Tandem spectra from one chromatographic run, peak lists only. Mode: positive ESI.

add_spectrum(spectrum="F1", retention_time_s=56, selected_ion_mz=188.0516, moz=[91.0259, 115.0285, 116.0319, 117.0359, 118.0394, 119.0406, 128.0252, 141.0267, 142.0419, 143.0501, 144.0571, 146.0368, 155.0386, 170.0382], rel=[0.206, 0.368, 0.047, 0.105, 1.000, 0.042, 0.041, 0.042, 0.216, 0.466, 0.282, 0.354, 0.100, 0.081])

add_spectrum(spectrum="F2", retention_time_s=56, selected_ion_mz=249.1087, moz=[118.0389, 130.0406, 144.0583, 145.0771, 157.0541, 158.0744, 168.0603, 181.1044, 185.0879, 186.0922, 203.0992, 204.0839, 231.0971, 249.1086], rel=[0.133, 0.108, 0.085, 0.075, 0.107, 0.102, 0.276, 0.083, 1.000, 0.113, 0.101, 0.064, 0.296, 0.349])

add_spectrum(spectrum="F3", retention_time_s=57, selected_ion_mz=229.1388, moz=[70.0336, 71.0376, 72.0492, 86.0671, 87.0721, 116.0447, 117.0474, 119.0598, 127.0076], rel=[0.266, 0.030, 0.026, 0.517, 0.026, 1.000, 0.040, 0.021, 0.021])

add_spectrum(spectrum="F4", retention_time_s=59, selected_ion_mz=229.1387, moz=[70.0331, 77.0078, 84.9298, 86.0672, 91.0268, 107.0222, 107.0573, 116.0448, 117.0497, 119.0566, 196.0922, 212.1013], rel=[0.326, 0.020, 0.022, 0.397, 0.025, 0.021, 0.026, 1.000, 0.038, 0.027, 0.028, 0.026])

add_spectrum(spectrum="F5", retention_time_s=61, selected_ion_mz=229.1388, moz=[70.0336, 86.0668, 105.0430, 116.0447, 117.0479, 119.0584, 125.0356, 137.0369, 149.0746, 153.0668, 167.0421, 212.1041], rel=[0.271, 0.350, 0.031, 1.000, 0.031, 0.027, 0.035, 0.022, 0.026, 0.020, 0.023, 0.026])

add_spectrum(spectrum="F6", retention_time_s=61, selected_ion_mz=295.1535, moz=[84.0147, 86.0664, 120.0553, 121.0594, 123.0192, 131.0226, 136.0415, 147.0205, 166.0654, 167.0710, 182.0620, 186.0726, 203.0544, 231.0947], rel=[0.161, 0.283, 1.000, 0.084, 0.060, 0.050, 0.173, 0.048, 0.390, 0.056, 0.051, 0.051, 0.052, 0.069])

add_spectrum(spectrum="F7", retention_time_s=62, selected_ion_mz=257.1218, moz=[81.0419, 120.0585, 121.0396, 122.0435, 123.0523, 124.9766, 151.0538, 154.0494, 159.0144, 179.0476, 195.0960, 209.0695, 255.1049, 257.1213], rel=[0.011, 0.011, 0.013, 0.015, 0.015, 0.010, 0.013, 0.014, 0.011, 0.011, 0.015, 0.013, 0.242, 1.000])

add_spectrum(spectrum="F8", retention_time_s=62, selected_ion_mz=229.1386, moz=[70.0338, 86.0668, 91.0267, 95.0215, 107.0205, 107.0587, 116.0446, 121.0396, 127.0068, 149.0717, 153.0703, 154.9796, 177.0008, 185.0588], rel=[0.314, 0.259, 0.059, 0.047, 0.030, 0.052, 1.000, 0.043, 0.040, 0.037, 0.083, 0.035, 0.032, 0.048])

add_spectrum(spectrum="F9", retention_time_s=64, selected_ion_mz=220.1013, moz=[77.0080, 79.0231, 81.0404, 91.0258, 93.0419, 95.0575, 97.0367, 98.0400, 105.0420, 109.0368, 119.0613, 121.0750, 135.0937, 165.1046], rel=[0.125, 0.283, 0.281, 0.191, 0.126, 0.084, 1.000, 0.085, 0.245, 0.205, 0.123, 0.085, 0.116, 0.080])

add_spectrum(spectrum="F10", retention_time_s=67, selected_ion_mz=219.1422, moz=[77.0070, 79.0242, 81.0392, 91.0253, 93.0422, 95.0575, 97.0367, 105.0436, 107.0593, 109.0377, 119.0609, 135.0932, 147.0944, 165.1096], rel=[0.046, 0.270, 0.146, 0.111, 0.120, 0.134, 1.000, 0.138, 0.100, 0.157, 0.131, 0.081, 0.046, 0.060])

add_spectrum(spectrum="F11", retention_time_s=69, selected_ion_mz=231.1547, moz=[72.0495, 73.0511, 86.0671, 91.0257, 95.0615, 116.0452, 121.0024, 121.0373, 123.0573, 132.0759, 135.0947, 139.0176, 151.0151, 183.0733], rel=[1.000, 0.032, 0.172, 0.026, 0.024, 0.124, 0.034, 0.032, 0.037, 0.058, 0.024, 0.032, 0.025, 0.035])

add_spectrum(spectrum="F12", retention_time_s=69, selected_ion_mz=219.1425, moz=[69.0387, 77.0079, 79.0241, 81.0393, 91.0251, 93.0408, 95.0583, 97.0368, 105.0429, 107.0582, 109.0379, 119.0599, 121.0748, 135.0932], rel=[0.052, 0.077, 0.284, 0.143, 0.178, 0.230, 0.071, 1.000, 0.083, 0.165, 0.214, 0.173, 0.051, 0.076])

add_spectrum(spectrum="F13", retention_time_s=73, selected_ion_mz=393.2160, moz=[150.0686, 164.0861, 180.0834, 182.0966, 198.0942, 210.0962, 212.1133, 216.1066, 230.1229, 307.1573, 309.1679, 310.1726, 339.1788, 357.1916], rel=[0.711, 0.176, 0.247, 0.233, 0.291, 0.153, 0.159, 1.000, 0.778, 0.201, 0.968, 0.211, 0.250, 0.243])

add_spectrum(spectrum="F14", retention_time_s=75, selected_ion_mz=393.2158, moz=[150.0697, 164.0857, 182.0991, 198.0953, 210.0940, 212.1117, 216.1060, 230.1230, 307.1503, 309.1703, 310.1732, 339.1800, 355.1776, 357.1922], rel=[0.692, 0.136, 0.194, 0.249, 0.176, 0.195, 1.000, 0.913, 0.247, 0.979, 0.164, 0.319, 0.162, 0.158])

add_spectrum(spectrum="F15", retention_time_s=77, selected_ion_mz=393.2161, moz=[116.0456, 150.0699, 180.0819, 182.0982, 194.0994, 198.0942, 212.1097, 216.1073, 230.1219, 307.1573, 309.1686, 339.1794, 355.1772, 357.1898], rel=[0.155, 0.531, 0.183, 0.172, 0.145, 0.251, 0.254, 0.781, 1.000, 0.353, 0.897, 0.268, 0.347, 0.164])

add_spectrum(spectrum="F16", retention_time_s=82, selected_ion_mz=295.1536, moz=[84.0470, 91.0261, 92.0284, 95.0570, 105.0428, 107.0230, 109.0368, 116.0482, 119.0244, 120.0264, 136.0522, 137.0562, 157.0767, 217.0576], rel=[0.021, 0.139, 0.022, 0.023, 0.031, 0.024, 0.032, 0.025, 0.182, 0.028, 1.000, 0.080, 0.024, 0.022])

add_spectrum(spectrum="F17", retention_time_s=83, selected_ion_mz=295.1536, moz=[86.0670, 91.0251, 92.0260, 95.0234, 118.0406, 119.0244, 120.0252, 121.0393, 124.9768, 136.0524, 137.0544, 146.0372, 179.0136, 189.0548], rel=[0.042, 0.132, 0.023, 0.030, 0.036, 0.168, 0.035, 0.026, 0.022, 1.000, 0.112, 0.027, 0.023, 0.035])

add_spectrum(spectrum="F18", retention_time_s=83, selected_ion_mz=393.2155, moz=[116.0439, 120.0546, 150.0685, 164.0856, 182.0986, 198.0938, 212.1105, 216.1058, 230.1218, 242.0828, 263.1591, 307.1539, 309.1709, 355.1798], rel=[0.161, 0.224, 0.294, 0.186, 0.175, 0.123, 0.238, 0.348, 1.000, 0.131, 0.113, 0.479, 0.562, 0.280])

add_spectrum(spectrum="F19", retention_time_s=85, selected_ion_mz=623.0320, moz=[289.9326, 331.9431, 351.9535, 393.9635, 413.9702, 415.9653, 455.9819, 457.9780, 475.9893, 477.9845, 540.0032, 541.0070, 558.0151, 623.0308], rel=[0.053, 0.103, 0.073, 0.213, 0.112, 0.108, 0.188, 0.080, 0.190, 0.416, 0.897, 0.096, 0.334, 1.000])

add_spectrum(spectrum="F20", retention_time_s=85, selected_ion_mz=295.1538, moz=[81.0399, 86.0652, 91.0258, 93.0420, 95.0574, 119.0225, 136.0526, 137.0547, 147.0389, 188.0495, 188.0882, 189.0532, 241.1210, 265.1358], rel=[0.078, 0.059, 0.205, 0.054, 0.059, 0.191, 1.000, 0.121, 0.063, 0.120, 0.082, 0.095, 0.056, 0.060])

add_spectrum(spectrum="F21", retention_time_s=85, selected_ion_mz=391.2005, moz=[86.0686, 150.0699, 164.0822, 210.0939, 212.1069, 216.1051, 230.1236, 231.1250, 242.0858, 307.1537, 308.1614, 309.1695, 339.1774, 355.1814], rel=[0.122, 0.302, 0.121, 0.108, 0.126, 0.226, 1.000, 0.105, 0.109, 0.499, 0.142, 0.314, 0.117, 0.244])

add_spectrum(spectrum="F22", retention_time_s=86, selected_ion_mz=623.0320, moz=[331.9454, 351.9522, 353.9492, 393.9628, 413.9707, 415.9659, 455.9817, 457.9764, 475.9896, 477.9849, 540.0035, 541.0065, 558.0152, 623.0318], rel=[0.121, 0.088, 0.058, 0.226, 0.145, 0.167, 0.191, 0.066, 0.207, 0.370, 1.000, 0.080, 0.275, 0.999])

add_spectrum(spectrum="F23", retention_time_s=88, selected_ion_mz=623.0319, moz=[289.9316, 331.9439, 351.9517, 393.9646, 413.9695, 415.9662, 455.9834, 457.9796, 475.9894, 477.9864, 540.0035, 541.0059, 558.0139, 623.0322], rel=[0.063, 0.090, 0.083, 0.208, 0.125, 0.112, 0.158, 0.051, 0.180, 0.309, 0.918, 0.095, 0.294, 1.000])

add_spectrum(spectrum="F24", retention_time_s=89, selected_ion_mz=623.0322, moz=[289.9320, 331.9423, 351.9505, 393.9624, 413.9718, 415.9666, 455.9826, 457.9771, 475.9900, 477.9858, 540.0034, 541.0045, 558.0139, 623.0320], rel=[0.059, 0.106, 0.097, 0.192, 0.124, 0.105, 0.184, 0.061, 0.171, 0.355, 0.912, 0.099, 0.308, 1.000])

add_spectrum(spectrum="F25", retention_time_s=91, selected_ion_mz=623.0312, moz=[331.9432, 351.9491, 353.9462, 393.9631, 413.9693, 415.9639, 455.9836, 457.9823, 475.9899, 477.9848, 540.0033, 541.0074, 558.0149, 623.0329], rel=[0.105, 0.059, 0.053, 0.174, 0.106, 0.124, 0.138, 0.058, 0.190, 0.329, 0.893, 0.099, 0.270, 1.000])

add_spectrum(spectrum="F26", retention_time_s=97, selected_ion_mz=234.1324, moz=[116.9601, 118.0401, 129.0436, 130.0419, 130.9821, 132.0558, 133.0652, 134.0737, 135.0615, 146.0741, 146.9741, 149.0348, 216.1265, 234.1329], rel=[0.040, 0.033, 0.040, 0.032, 0.034, 0.152, 0.423, 0.040, 0.033, 0.070, 0.037, 0.053, 0.054, 1.000])

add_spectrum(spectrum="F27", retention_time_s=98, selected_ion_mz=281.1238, moz=[67.0236, 81.0393, 93.0414, 95.0561, 105.0405, 121.0748, 130.9774, 135.0910, 145.0769, 161.1064, 175.0919, 175.1281, 263.1128, 281.1229], rel=[0.027, 0.029, 0.031, 0.053, 0.062, 0.034, 0.025, 0.030, 0.043, 0.030, 0.028, 0.030, 0.073, 1.000])

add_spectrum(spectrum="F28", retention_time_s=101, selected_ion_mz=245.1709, moz=[69.0395, 84.0510, 84.9987, 86.0029, 86.0676, 102.0620, 103.0234, 133.0760, 135.0540, 144.0790, 157.0536, 185.0530, 187.0783, 203.0631], rel=[0.066, 0.044, 1.000, 0.046, 0.859, 0.061, 0.049, 0.048, 0.067, 0.132, 0.098, 0.112, 0.061, 0.160])

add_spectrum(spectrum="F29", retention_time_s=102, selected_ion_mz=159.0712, moz=[91.0251, 97.9609, 117.0304, 118.0389, 131.0615, 159.0696], rel=[0.751, 0.035, 0.198, 1.000, 0.033, 0.413])

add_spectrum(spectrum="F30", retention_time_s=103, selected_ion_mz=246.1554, moz=[69.0371, 84.9988, 86.0018, 86.0673, 87.0719, 144.0791, 187.0774, 246.1539], rel=[0.029, 1.000, 0.048, 0.329, 0.020, 0.091, 0.139, 0.092])

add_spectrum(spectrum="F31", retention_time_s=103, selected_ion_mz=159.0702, moz=[65.0071, 72.9058, 91.0259, 92.0297, 100.0850, 104.0204, 117.0321, 118.0396, 119.0430, 122.9210, 159.0696], rel=[0.039, 0.050, 0.957, 0.055, 0.043, 0.052, 0.276, 1.000, 0.098, 0.036, 0.788])

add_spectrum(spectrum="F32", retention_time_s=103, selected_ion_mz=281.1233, moz=[67.0209, 81.0396, 84.9308, 86.0642, 91.0265, 95.0593, 105.0420, 120.0542, 175.0927, 195.0137, 235.0762, 263.1086, 281.1227], rel=[0.030, 0.091, 0.035, 0.028, 0.031, 0.056, 0.093, 0.036, 0.029, 0.033, 0.037, 0.040, 1.000])

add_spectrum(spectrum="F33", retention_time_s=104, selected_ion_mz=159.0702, moz=[72.9057, 91.0258, 117.0317, 118.0394, 119.0411, 130.0417, 159.0705], rel=[0.043, 0.579, 0.344, 1.000, 0.069, 0.053, 0.705])

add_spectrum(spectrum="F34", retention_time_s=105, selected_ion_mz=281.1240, moz=[91.0246, 95.0578, 109.0747, 112.9633, 123.0909, 133.0422, 142.0646, 217.0703, 225.0934, 267.1652, 281.1224], rel=[0.066, 0.103, 0.079, 0.052, 0.049, 0.064, 0.060, 0.053, 0.070, 0.052, 1.000])

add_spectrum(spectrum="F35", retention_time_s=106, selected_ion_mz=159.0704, moz=[91.0252, 115.9464, 117.0324, 118.0397, 119.0418, 159.0685], rel=[0.660, 0.050, 0.374, 1.000, 0.109, 0.295])

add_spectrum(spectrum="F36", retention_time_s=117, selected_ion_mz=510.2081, moz=[99.0274, 130.0251, 145.0373, 153.0426, 177.0119, 177.9964, 181.0409, 195.0245, 199.0528, 256.0786, 274.0906, 278.1278, 299.1349, 381.1617], rel=[0.161, 0.371, 1.000, 0.121, 0.481, 0.158, 0.114, 0.147, 0.389, 0.164, 0.102, 0.095, 0.563, 0.108])

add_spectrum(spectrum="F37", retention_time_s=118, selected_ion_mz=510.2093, moz=[99.0275, 127.0255, 130.0253, 145.0378, 153.0435, 177.0128, 177.9959, 181.0411, 195.0253, 199.0530, 256.0797, 274.0909, 278.1290, 299.1354], rel=[0.268, 0.083, 0.375, 1.000, 0.103, 0.523, 0.088, 0.169, 0.080, 0.319, 0.130, 0.157, 0.091, 0.325])

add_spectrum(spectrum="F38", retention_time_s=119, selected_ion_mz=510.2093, moz=[99.0275, 130.0255, 145.0378, 146.0411, 153.0437, 177.0130, 177.9990, 181.0416, 195.0253, 199.0541, 256.0786, 274.0898, 278.1276, 299.1344], rel=[0.195, 0.363, 1.000, 0.078, 0.085, 0.390, 0.104, 0.118, 0.157, 0.324, 0.150, 0.119, 0.083, 0.113])

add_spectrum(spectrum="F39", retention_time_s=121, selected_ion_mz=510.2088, moz=[99.0272, 127.0256, 130.0252, 145.0377, 153.0436, 177.0130, 177.9965, 181.0414, 195.0250, 199.0536, 256.0786, 274.0903, 278.1283, 306.0627], rel=[0.277, 0.106, 0.371, 1.000, 0.107, 0.385, 0.120, 0.161, 0.088, 0.334, 0.166, 0.134, 0.082, 0.105])

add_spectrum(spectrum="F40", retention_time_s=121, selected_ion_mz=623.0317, moz=[289.9318, 331.9467, 351.9518, 393.9620, 413.9721, 415.9683, 455.9836, 457.9775, 475.9902, 477.9847, 540.0049, 541.0049, 558.0146, 623.0324], rel=[0.061, 0.081, 0.065, 0.156, 0.126, 0.141, 0.150, 0.065, 0.185, 0.335, 0.862, 0.074, 0.288, 1.000])

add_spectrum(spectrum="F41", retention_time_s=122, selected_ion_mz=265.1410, moz=[72.0489, 73.0538, 84.9294, 103.0279, 105.0434, 116.0444, 120.0551, 121.0560, 126.9893, 131.0229, 133.0782, 166.0645, 182.1028, 189.0274], rel=[0.530, 0.033, 0.027, 0.134, 0.028, 0.096, 1.000, 0.045, 0.026, 0.044, 0.023, 0.267, 0.023, 0.023])

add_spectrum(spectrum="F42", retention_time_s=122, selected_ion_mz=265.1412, moz=[72.0494, 103.0276, 105.0405, 120.0552, 121.0589, 130.9760, 131.0254, 136.0394, 144.9686, 149.0395, 166.0658, 167.0671], rel=[0.474, 0.045, 0.022, 1.000, 0.071, 0.023, 0.023, 0.043, 0.020, 0.055, 0.210, 0.025])

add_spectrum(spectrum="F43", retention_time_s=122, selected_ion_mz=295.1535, moz=[91.0257, 119.0237, 136.0519, 137.0552, 234.1323], rel=[0.197, 0.201, 1.000, 0.055, 0.021])

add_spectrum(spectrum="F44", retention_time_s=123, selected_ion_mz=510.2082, moz=[99.0279, 127.0257, 130.0248, 145.0383, 153.0451, 177.0124, 177.9969, 181.0415, 195.0246, 199.0535, 256.0781, 274.0890, 278.1302, 306.0675], rel=[0.253, 0.140, 0.368, 1.000, 0.189, 0.507, 0.117, 0.127, 0.105, 0.427, 0.183, 0.167, 0.152, 0.068])

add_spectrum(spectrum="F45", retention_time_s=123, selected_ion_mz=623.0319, moz=[289.9290, 331.9439, 351.9511, 393.9613, 413.9704, 415.9684, 455.9821, 457.9844, 475.9902, 477.9858, 540.0042, 541.0072, 558.0149, 623.0319], rel=[0.057, 0.120, 0.087, 0.160, 0.106, 0.111, 0.150, 0.056, 0.178, 0.310, 0.897, 0.113, 0.240, 1.000])

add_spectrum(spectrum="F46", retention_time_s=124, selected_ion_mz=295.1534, moz=[91.0259, 118.0380, 119.0235, 136.0520, 137.0550, 216.1208, 217.1275, 234.1335], rel=[0.161, 0.022, 0.221, 1.000, 0.074, 0.047, 0.021, 0.029])

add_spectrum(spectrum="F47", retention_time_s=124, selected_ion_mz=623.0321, moz=[289.9326, 331.9449, 351.9524, 393.9635, 413.9704, 415.9662, 455.9842, 457.9790, 475.9883, 477.9850, 540.0045, 541.0070, 558.0135, 623.0319], rel=[0.053, 0.105, 0.068, 0.196, 0.140, 0.129, 0.173, 0.069, 0.204, 0.403, 0.905, 0.093, 0.289, 1.000])

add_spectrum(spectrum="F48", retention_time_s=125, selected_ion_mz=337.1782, moz=[119.0473, 120.0540, 129.0780, 132.0539, 133.0609, 160.0904, 188.1242, 189.1283, 198.1109, 216.1218, 217.1251, 234.1331, 235.1374, 293.1831], rel=[0.048, 0.065, 0.021, 0.032, 0.023, 0.023, 0.218, 0.040, 0.066, 0.899, 0.162, 1.000, 0.126, 0.031])

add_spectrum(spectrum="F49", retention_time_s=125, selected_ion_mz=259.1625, moz=[84.0502, 86.0309, 98.0327, 120.0567, 121.0037, 121.0743, 125.0695, 128.0598, 140.0814, 146.0697, 154.1000, 200.1099, 201.1127, 259.1596], rel=[0.085, 0.276, 0.411, 0.163, 0.171, 0.082, 0.281, 0.258, 0.145, 0.333, 1.000, 0.922, 0.133, 0.082])

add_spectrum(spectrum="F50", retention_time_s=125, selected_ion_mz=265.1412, moz=[72.0491, 73.0520, 103.0260, 107.0230, 116.0452, 119.0222, 120.0551, 121.0583, 130.9770, 131.0240, 158.9747, 166.0651, 167.0695, 204.0829], rel=[0.554, 0.041, 0.066, 0.024, 0.055, 0.029, 1.000, 0.102, 0.026, 0.041, 0.031, 0.185, 0.031, 0.042])

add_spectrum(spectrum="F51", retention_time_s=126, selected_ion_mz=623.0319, moz=[289.9294, 331.9445, 351.9501, 353.9471, 393.9646, 413.9712, 415.9658, 455.9813, 475.9901, 477.9852, 540.0037, 541.0067, 558.0157, 623.0320], rel=[0.058, 0.069, 0.082, 0.053, 0.204, 0.091, 0.121, 0.162, 0.158, 0.291, 0.840, 0.110, 0.297, 1.000])

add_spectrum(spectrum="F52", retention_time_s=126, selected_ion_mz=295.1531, moz=[86.0667, 91.0266, 118.0390, 119.0251, 121.0733, 130.9774, 136.0517, 137.0580, 188.1225, 216.1202, 217.1239, 223.1157, 234.1329, 235.1324], rel=[0.056, 0.188, 0.059, 0.252, 0.035, 0.050, 1.000, 0.053, 0.036, 0.173, 0.055, 0.033, 0.117, 0.034])

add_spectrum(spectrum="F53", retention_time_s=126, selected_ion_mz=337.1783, moz=[84.0520, 119.0449, 120.0554, 132.0567, 185.0773, 188.1236, 216.1214, 217.1252, 234.1337, 235.1361, 258.1487, 274.1386, 276.1576, 293.1838], rel=[0.034, 0.085, 0.046, 0.060, 0.031, 0.157, 0.952, 0.075, 1.000, 0.111, 0.029, 0.025, 0.030, 0.095])

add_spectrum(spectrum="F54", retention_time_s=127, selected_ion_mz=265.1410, moz=[70.0347, 72.0488, 91.0252, 103.0258, 116.0462, 119.0222, 119.0448, 119.0591, 120.0552, 121.0566, 131.0234, 166.0648, 175.0951, 204.0820], rel=[0.047, 0.430, 0.045, 0.086, 0.098, 0.037, 0.044, 0.041, 1.000, 0.041, 0.060, 0.063, 0.044, 0.105])

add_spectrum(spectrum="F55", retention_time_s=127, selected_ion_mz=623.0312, moz=[289.9313, 331.9441, 333.9389, 351.9533, 393.9642, 413.9709, 415.9664, 455.9840, 475.9907, 477.9861, 540.0034, 541.0106, 558.0157, 623.0306], rel=[0.053, 0.096, 0.046, 0.049, 0.157, 0.089, 0.124, 0.171, 0.206, 0.326, 0.933, 0.103, 0.277, 1.000])

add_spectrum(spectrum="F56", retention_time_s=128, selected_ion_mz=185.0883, moz=[91.0246, 97.9410, 103.0272, 104.0245, 117.0330, 118.0388, 130.0409, 140.1177, 144.0460, 157.0538, 158.0609, 170.0659, 183.0741, 185.0879], rel=[0.079, 0.012, 0.052, 0.014, 0.028, 0.130, 0.021, 0.010, 0.051, 0.303, 0.034, 0.014, 0.016, 1.000])

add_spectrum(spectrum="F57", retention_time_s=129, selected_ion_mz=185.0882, moz=[84.9317, 91.0259, 97.9415, 103.0262, 104.0212, 117.0313, 118.0391, 127.0113, 130.0408, 143.0367, 144.0449, 157.0542, 158.0582, 185.0879], rel=[0.008, 0.060, 0.020, 0.046, 0.009, 0.033, 0.117, 0.013, 0.014, 0.008, 0.032, 0.355, 0.041, 1.000])

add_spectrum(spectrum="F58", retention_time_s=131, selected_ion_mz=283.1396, moz=[95.0560, 107.0620, 119.0638, 129.0460, 130.9778, 137.0694, 147.0930, 163.0499, 168.0849, 175.0926, 179.0526, 234.9704, 281.1247, 283.1383], rel=[0.033, 0.042, 0.042, 0.036, 0.083, 0.044, 0.035, 0.033, 0.035, 0.038, 0.034, 0.033, 0.123, 1.000])

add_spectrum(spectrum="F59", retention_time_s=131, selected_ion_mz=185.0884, moz=[84.9299, 91.0248, 95.0191, 97.9404, 103.0261, 104.0211, 117.0322, 118.0390, 123.0574, 144.0454, 157.0539, 158.0580, 176.9601, 185.0881], rel=[0.014, 0.064, 0.013, 0.018, 0.065, 0.012, 0.029, 0.191, 0.020, 0.042, 0.406, 0.034, 0.011, 1.000])

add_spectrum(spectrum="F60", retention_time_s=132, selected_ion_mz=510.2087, moz=[99.0277, 127.0252, 130.0255, 145.0378, 146.0411, 153.0435, 177.0128, 177.9978, 181.0411, 195.0239, 199.0529, 256.0776, 274.0903, 306.0652], rel=[0.232, 0.088, 0.388, 1.000, 0.080, 0.079, 0.356, 0.086, 0.113, 0.094, 0.352, 0.100, 0.157, 0.073])

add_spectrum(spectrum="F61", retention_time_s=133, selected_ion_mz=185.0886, moz=[84.9285, 91.0245, 95.0214, 95.0564, 97.9440, 103.0268, 117.0313, 118.0385, 130.0414, 144.0483, 157.0532, 158.0590, 170.0647, 185.0882], rel=[0.024, 0.060, 0.017, 0.020, 0.016, 0.074, 0.042, 0.136, 0.016, 0.031, 0.303, 0.037, 0.015, 1.000])

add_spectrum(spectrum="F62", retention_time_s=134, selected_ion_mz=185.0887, moz=[84.9327, 91.0251, 97.9412, 103.0271, 117.0314, 118.0391, 119.0422, 130.0403, 143.0534, 144.0452, 157.0544, 158.0559, 170.0640, 185.0882], rel=[0.039, 0.040, 0.049, 0.075, 0.031, 0.224, 0.032, 0.040, 0.028, 0.068, 0.290, 0.037, 0.034, 1.000])

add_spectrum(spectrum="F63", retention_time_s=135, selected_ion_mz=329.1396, moz=[70.0332, 86.0671, 103.0275, 120.0553, 121.0605, 123.0274, 129.0781, 136.0523, 140.0457, 147.0208, 165.0325, 187.0941, 195.1009, 197.0804], rel=[0.057, 0.106, 0.165, 1.000, 0.104, 0.058, 0.078, 0.123, 0.055, 0.070, 0.081, 0.062, 0.062, 0.066])

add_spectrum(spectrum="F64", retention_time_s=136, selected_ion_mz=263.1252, moz=[70.0321, 84.9323, 95.0577, 103.0265, 105.0423, 116.0447, 120.0554, 121.0396, 121.0578, 146.0373, 149.0731, 166.0657, 207.1179, 263.1219], rel=[0.066, 0.043, 0.053, 0.129, 0.051, 0.172, 1.000, 0.049, 0.111, 0.038, 0.066, 0.041, 0.045, 0.040])

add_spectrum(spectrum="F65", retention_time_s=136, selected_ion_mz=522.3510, moz=[95.0315, 129.0809, 136.0526, 213.0704, 241.1262, 261.1280, 267.1028, 283.1408, 402.2737, 419.2837, 420.2831, 478.3600, 479.3612, 522.3508], rel=[0.114, 0.074, 0.110, 0.086, 0.084, 0.077, 0.094, 0.274, 0.074, 0.706, 0.244, 1.000, 0.375, 0.068])

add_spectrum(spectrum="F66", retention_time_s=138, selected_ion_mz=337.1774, moz=[132.0572, 144.0798, 216.1213, 217.1238, 234.1332, 235.1354, 293.1855], rel=[0.034, 0.026, 0.143, 0.021, 1.000, 0.123, 0.029])

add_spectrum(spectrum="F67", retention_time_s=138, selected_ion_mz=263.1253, moz=[70.0346, 72.0505, 84.0498, 86.0668, 91.0250, 93.0399, 103.0273, 105.0432, 110.0459, 116.0441, 119.0588, 120.0558, 121.0592, 207.1189], rel=[0.045, 0.044, 0.046, 0.075, 0.060, 0.058, 0.159, 0.057, 0.057, 0.320, 0.056, 1.000, 0.117, 0.084])

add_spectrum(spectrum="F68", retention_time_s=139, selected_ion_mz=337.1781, moz=[110.0455, 118.0384, 129.0806, 144.0806, 188.1233, 216.1216, 234.1337, 235.1377, 246.1371, 276.1596, 292.1433, 293.1824], rel=[0.022, 0.028, 0.029, 0.034, 0.042, 0.129, 1.000, 0.110, 0.025, 0.020, 0.021, 0.023])

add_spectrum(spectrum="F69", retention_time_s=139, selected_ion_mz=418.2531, moz=[86.0671, 110.0449, 116.0433, 133.0643, 140.0440, 177.0598, 178.0671, 186.0730, 372.2560, 382.2271, 400.2402, 401.2453, 416.2869, 418.2583], rel=[0.153, 0.098, 0.122, 0.097, 0.136, 0.231, 0.583, 0.076, 0.102, 0.138, 1.000, 0.211, 0.078, 0.413])

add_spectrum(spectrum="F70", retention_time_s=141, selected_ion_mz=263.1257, moz=[70.0317, 85.0350, 91.0265, 93.0415, 103.0260, 116.0447, 120.0554, 138.1048, 149.0749, 166.1030, 182.1329, 184.1146, 185.1155, 226.1234], rel=[0.042, 0.037, 0.067, 0.097, 0.075, 0.268, 1.000, 0.089, 0.045, 0.101, 0.043, 0.178, 0.040, 0.062])

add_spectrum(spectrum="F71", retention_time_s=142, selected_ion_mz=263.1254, moz=[70.0334, 84.0505, 91.0267, 93.0418, 103.0260, 116.0446, 120.0554, 121.0589, 138.1048, 149.0750, 155.0663, 166.0981, 182.1364, 184.1141], rel=[0.097, 0.029, 0.030, 0.044, 0.110, 0.316, 1.000, 0.069, 0.043, 0.035, 0.052, 0.042, 0.033, 0.080])

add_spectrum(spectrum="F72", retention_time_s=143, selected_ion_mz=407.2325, moz=[86.0674, 164.0862, 168.0796, 194.0983, 196.1149, 210.0944, 212.1112, 230.1225, 231.1265, 258.1185, 323.1861, 324.1893, 353.1982, 371.2095], rel=[0.136, 0.408, 0.079, 0.105, 0.158, 0.166, 0.368, 1.000, 0.152, 0.107, 0.776, 0.125, 0.238, 0.223])

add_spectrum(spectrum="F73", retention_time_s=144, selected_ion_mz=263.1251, moz=[70.0338, 71.0163, 103.0276, 109.0362, 116.0451, 117.0480, 119.0687, 120.0552, 121.0590, 131.0271, 145.0421, 155.9768, 157.0543, 191.0082], rel=[0.092, 0.024, 0.108, 0.024, 0.254, 0.035, 0.023, 1.000, 0.090, 0.034, 0.034, 0.022, 0.027, 0.034])

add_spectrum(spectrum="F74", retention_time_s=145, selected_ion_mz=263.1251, moz=[70.0336, 84.0518, 91.0265, 95.0300, 103.0268, 116.0452, 120.0554, 121.0577, 123.0245, 128.0466, 129.0759, 148.0593, 164.9857, 167.0527], rel=[0.108, 0.052, 0.085, 0.035, 0.201, 0.268, 1.000, 0.095, 0.035, 0.083, 0.034, 0.034, 0.033, 0.036])

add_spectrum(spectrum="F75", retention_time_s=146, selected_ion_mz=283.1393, moz=[110.0443, 119.0608, 120.0563, 129.0790, 149.1113, 170.0766, 204.1195, 208.0924, 211.1064, 225.0927, 226.0905, 239.1391, 267.1524, 281.1228], rel=[0.257, 0.195, 0.311, 0.262, 0.253, 0.428, 0.248, 0.191, 0.574, 0.200, 0.414, 1.000, 0.246, 0.917])

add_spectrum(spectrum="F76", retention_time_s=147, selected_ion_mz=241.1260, moz=[84.0144, 86.0673, 93.0404, 95.0320, 107.0591, 110.0438, 120.0540, 131.0633, 132.0788, 133.0783, 137.0724, 151.0170, 197.1106, 241.1252], rel=[0.380, 0.247, 0.020, 0.030, 0.021, 0.041, 0.020, 0.023, 0.088, 0.031, 0.027, 0.023, 0.033, 1.000])

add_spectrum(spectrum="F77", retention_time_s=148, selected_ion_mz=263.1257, moz=[70.0337, 81.0394, 93.0410, 103.0267, 116.0444, 119.0630, 120.0549, 121.0583, 136.0512, 137.0699, 165.0745, 185.0506, 209.1382, 219.0914], rel=[0.065, 0.028, 0.032, 0.166, 0.282, 0.032, 1.000, 0.105, 0.040, 0.027, 0.035, 0.036, 0.049, 0.028])

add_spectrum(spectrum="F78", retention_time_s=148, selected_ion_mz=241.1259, moz=[84.0145, 85.0344, 86.0661, 91.0237, 105.0416, 109.0736, 117.0454, 119.0605, 133.0772, 145.0439, 163.0915, 165.0762, 207.1222, 241.1265], rel=[0.125, 0.027, 0.110, 0.058, 0.057, 0.027, 0.026, 0.048, 0.035, 0.029, 0.029, 0.028, 0.038, 1.000])

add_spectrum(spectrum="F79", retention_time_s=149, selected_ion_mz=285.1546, moz=[70.0329, 84.0506, 110.0435, 120.0541, 129.0799, 135.0562, 165.0662, 174.0663, 181.0689, 181.1115, 207.0830, 265.1306, 283.1383, 285.1540], rel=[0.136, 0.071, 0.058, 0.085, 0.057, 0.063, 0.056, 0.096, 0.058, 0.053, 0.054, 0.085, 1.000, 0.529])

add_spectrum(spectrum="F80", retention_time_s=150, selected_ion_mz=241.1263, moz=[69.0375, 70.0321, 86.0667, 93.0421, 95.0572, 105.0418, 109.0388, 119.0636, 129.0751, 133.0380, 135.0585, 141.0695, 149.0747, 241.1251], rel=[0.040, 0.073, 0.742, 0.036, 0.037, 0.045, 0.034, 0.041, 0.041, 0.033, 0.051, 0.035, 0.057, 1.000])

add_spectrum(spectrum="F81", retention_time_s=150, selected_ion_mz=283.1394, moz=[93.0414, 119.0580, 120.0566, 126.0030, 129.0788, 133.0749, 137.0728, 146.0684, 175.0952, 241.1780, 265.1255, 281.1229, 281.1765, 283.1388], rel=[0.093, 0.125, 0.122, 0.107, 0.105, 0.109, 0.097, 0.091, 0.123, 0.107, 0.115, 1.000, 0.208, 0.841])

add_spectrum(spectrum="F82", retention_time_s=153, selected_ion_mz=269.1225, moz=[84.0505, 86.0658, 110.0452, 119.0591, 120.0562, 127.0096, 129.0781, 136.0368, 139.0256, 140.9996, 164.9619, 251.1651, 267.1427, 269.1227], rel=[0.061, 0.050, 0.037, 0.039, 0.114, 0.040, 0.061, 0.041, 0.037, 0.038, 0.037, 0.039, 0.530, 1.000])

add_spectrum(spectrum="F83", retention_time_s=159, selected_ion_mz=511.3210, moz=[120.0559, 129.0775, 136.0516, 169.1136, 184.0512, 187.0856, 201.1028, 241.1258, 267.1434, 268.1480, 269.1242, 269.1580, 283.1377], rel=[0.028, 0.044, 0.027, 0.021, 0.024, 0.021, 0.022, 0.066, 1.000, 0.130, 0.023, 0.247, 0.025])

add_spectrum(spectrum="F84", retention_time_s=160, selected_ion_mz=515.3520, moz=[187.0894, 267.1425, 269.1216, 269.1588, 270.1626], rel=[0.021, 0.116, 0.035, 1.000, 0.167])

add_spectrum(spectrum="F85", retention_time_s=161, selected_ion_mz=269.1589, moz=[81.0404, 84.9995, 95.0299, 107.0574, 109.0375, 119.0600, 131.0610, 133.0779, 211.0762, 233.1473, 249.1478, 251.1590, 267.1425, 269.1598], rel=[0.104, 0.220, 0.083, 0.084, 0.091, 0.135, 0.084, 0.082, 0.094, 0.089, 0.094, 0.115, 0.527, 1.000])

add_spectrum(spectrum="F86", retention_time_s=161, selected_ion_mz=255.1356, moz=[70.0345, 110.0684, 137.0821, 151.1001, 158.0750, 165.1174, 170.0755, 186.0721, 187.0760, 210.1091, 227.1377, 237.1223, 237.1800, 255.1353], rel=[0.091, 0.051, 0.047, 0.140, 0.501, 0.042, 0.083, 1.000, 0.106, 0.062, 0.184, 0.053, 0.195, 0.608])

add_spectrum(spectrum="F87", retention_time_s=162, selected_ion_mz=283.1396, moz=[93.0400, 120.0559, 121.0512, 157.0790, 205.1503, 209.0904, 223.1140, 223.1645, 224.1146, 263.1632, 265.1284, 265.1799, 281.1220, 283.1389], rel=[0.019, 0.047, 0.021, 0.023, 0.029, 0.024, 0.192, 0.026, 0.023, 0.023, 0.029, 0.020, 0.029, 1.000])

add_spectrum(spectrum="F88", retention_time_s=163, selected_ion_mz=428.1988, moz=[86.0668, 104.0801, 116.0442, 124.9751, 129.0766, 173.1089, 184.0540, 185.0580, 201.1045, 215.1214, 241.1263, 245.1226, 410.1901, 428.1989], rel=[0.107, 0.266, 0.021, 0.083, 0.025, 0.041, 1.000, 0.047, 0.021, 0.022, 0.028, 0.051, 0.046, 0.112])

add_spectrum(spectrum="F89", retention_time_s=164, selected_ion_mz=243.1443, moz=[70.0342, 81.0407, 100.0481, 101.0516, 105.0418, 107.0607, 109.0391, 119.0588, 128.0461, 129.0488, 147.0594, 168.1177, 186.1286, 241.1245], rel=[0.071, 0.036, 0.802, 0.046, 0.036, 0.045, 0.031, 0.036, 1.000, 0.126, 0.034, 0.288, 0.108, 0.416])

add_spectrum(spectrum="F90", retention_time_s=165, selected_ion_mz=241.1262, moz=[70.0330, 86.0666, 91.0266, 100.0478, 105.0420, 107.0584, 119.0592, 128.0459, 131.0617, 133.0779, 135.0561, 147.0550, 149.0737, 241.1243], rel=[0.167, 0.102, 0.142, 1.000, 0.123, 0.107, 0.165, 0.760, 0.085, 0.143, 0.197, 0.089, 0.221, 0.488])

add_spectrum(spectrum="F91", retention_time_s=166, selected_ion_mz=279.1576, moz=[86.0670, 93.0406, 103.0266, 120.0554, 121.0584, 166.0659], rel=[0.211, 0.025, 0.113, 1.000, 0.081, 0.040])

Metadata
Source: Cortinarius causticus
Acquired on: impact HD
Study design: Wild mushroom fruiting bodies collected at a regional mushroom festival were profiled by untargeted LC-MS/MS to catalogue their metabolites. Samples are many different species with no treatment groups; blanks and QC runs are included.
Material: mushroom fruiting body tissue
Setting: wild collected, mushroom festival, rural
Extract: methanol
Data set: Mount Pisgah Mushrooms 2019 Samples
Keywords: Mushrooms, Mount Pisgah
MassIVE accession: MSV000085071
